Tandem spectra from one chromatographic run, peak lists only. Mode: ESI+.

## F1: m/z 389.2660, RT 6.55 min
120.078 ... 9; 135.041 ... 5; 223.068 ... 5; 309.255 ... 7; 323.199 ... 4; 389.267 ... 100

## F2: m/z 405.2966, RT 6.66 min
112.996 ... 3; 119.083 ... 4; 151.075 ... 4; 345.275 ... 3; 402.278 ... 5; 403.284 ... 17; 405.297 ... 100

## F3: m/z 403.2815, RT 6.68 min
105.069 ... 2; 109.097 ... 2; 113.057 ... 3; 125.018 ... 4; 151.073 ... 5; 195.135 ... 1; 343.259 ... 2; 400.344 ... 1; 401.265 ... 21; 401.362 ... 2; 403.282 ... 100

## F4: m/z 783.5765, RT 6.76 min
401.266 ... 11; 403.281 ... 100; 404.285 ... 25; 405.291 ... 5

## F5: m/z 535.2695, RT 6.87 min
142.024 ... 1; 437.269 ... 1; 462.240 ... 1; 463.284 ... 2; 464.287 ... 1; 476.256 ... 3; 477.258 ... 1; 506.231 ... 1; 507.275 ... 2; 508.275 ... 1; 509.290 ... 3; 510.293 ... 1; 520.248 ... 1; 522.260 ... 1; 535.270 ... 100

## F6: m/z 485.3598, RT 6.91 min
123.040 ... 2; 180.100 ... 2; 197.078 ... 2; 295.153 ... 1; 482.263 ... 3; 482.366 ... 7; 483.298 ... 2; 483.381 ... 33; 485.361 ... 100

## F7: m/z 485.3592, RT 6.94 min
175.036 ... 2; 180.098 ... 3; 193.083 ... 3; 209.080 ... 2; 237.108 ... 4; 295.156 ... 2; 297.129 ... 2; 465.330 ... 2; 482.268 ... 7; 482.314 ... 3; 482.368 ... 9; 483.255 ... 3; 483.380 ... 30; 485.361 ... 100

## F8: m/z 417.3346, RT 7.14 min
109.099 ... 7; 119.084 ... 7; 121.099 ... 9; 125.092 ... 7; 135.119 ... 5; 145.095 ... 5; 147.113 ... 25; 149.129 ... 6; 151.074 ... 43; 159.114 ... 11; 161.131 ... 100; 162.134 ... 14; 199.149 ... 5; 213.160 ... 5; 255.210 ... 54; 256.213 ... 13; 273.221 ... 85; 274.221 ... 21; 417.329 ... 15

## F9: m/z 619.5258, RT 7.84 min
319.262 ... 2; 321.239 ... 2; 323.255 ... 31; 324.259 ... 7; 351.962 ... 1; 393.970 ... 3; 413.975 ... 1; 415.968 ... 2; 455.984 ... 3; 475.991 ... 2; 477.990 ... 4; 540.005 ... 12; 558.010 ... 3; 617.504 ... 4; 619.527 ... 100

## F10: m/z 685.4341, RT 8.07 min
216.919 ... 1; 226.949 ... 1; 415.314 ... 2; 496.271 ... 1; 552.331 ... 1; 553.330 ... 1; 609.401 ... 1; 619.528 ... 1; 621.420 ... 1; 647.950 ... 1; 663.447 ... 1; 683.464 ... 1; 683.519 ... 1; 683.635 ... 1; 683.783 ... 1; 685.436 ... 100

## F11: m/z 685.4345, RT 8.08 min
216.919 ... 1; 218.921 ... 1; 226.947 ... 1; 267.115 ... 1; 289.162 ... 1; 415.319 ... 1; 497.268 ... 1; 553.335 ... 1; 609.401 ... 1; 619.528 ... 1; 682.557 ... 1; 683.462 ... 1; 683.552 ... 1; 683.598 ... 1; 685.435 ... 100

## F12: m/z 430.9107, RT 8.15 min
90.975 ... 19; 158.962 ... 22; 226.949 ... 9; 429.331 ... 100

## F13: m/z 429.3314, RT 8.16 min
90.975 ... 10; 158.962 ... 10; 165.087 ... 1; 226.948 ... 3; 427.258 ... 1; 427.314 ... 1; 429.330 ... 100

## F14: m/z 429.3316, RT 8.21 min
90.974 ... 26; 158.962 ... 29; 165.089 ... 5; 226.950 ... 24; 429.329 ... 100

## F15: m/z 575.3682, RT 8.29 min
209.053 ... 39; 210.057 ... 4; 475.352 ... 100; 476.354 ... 30; 477.359 ... 5; 493.364 ... 7; 575.369 ... 11

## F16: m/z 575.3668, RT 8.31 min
164.919 ... 7; 209.053 ... 46; 210.056 ... 5; 475.352 ... 100; 476.355 ... 31; 477.359 ... 5; 493.362 ... 7; 575.367 ... 10

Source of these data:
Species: Homo sapiens
Instrument: maXis
Run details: material: homogenized human fecal material; method: positive polarity, maXis Q-TOF
Project: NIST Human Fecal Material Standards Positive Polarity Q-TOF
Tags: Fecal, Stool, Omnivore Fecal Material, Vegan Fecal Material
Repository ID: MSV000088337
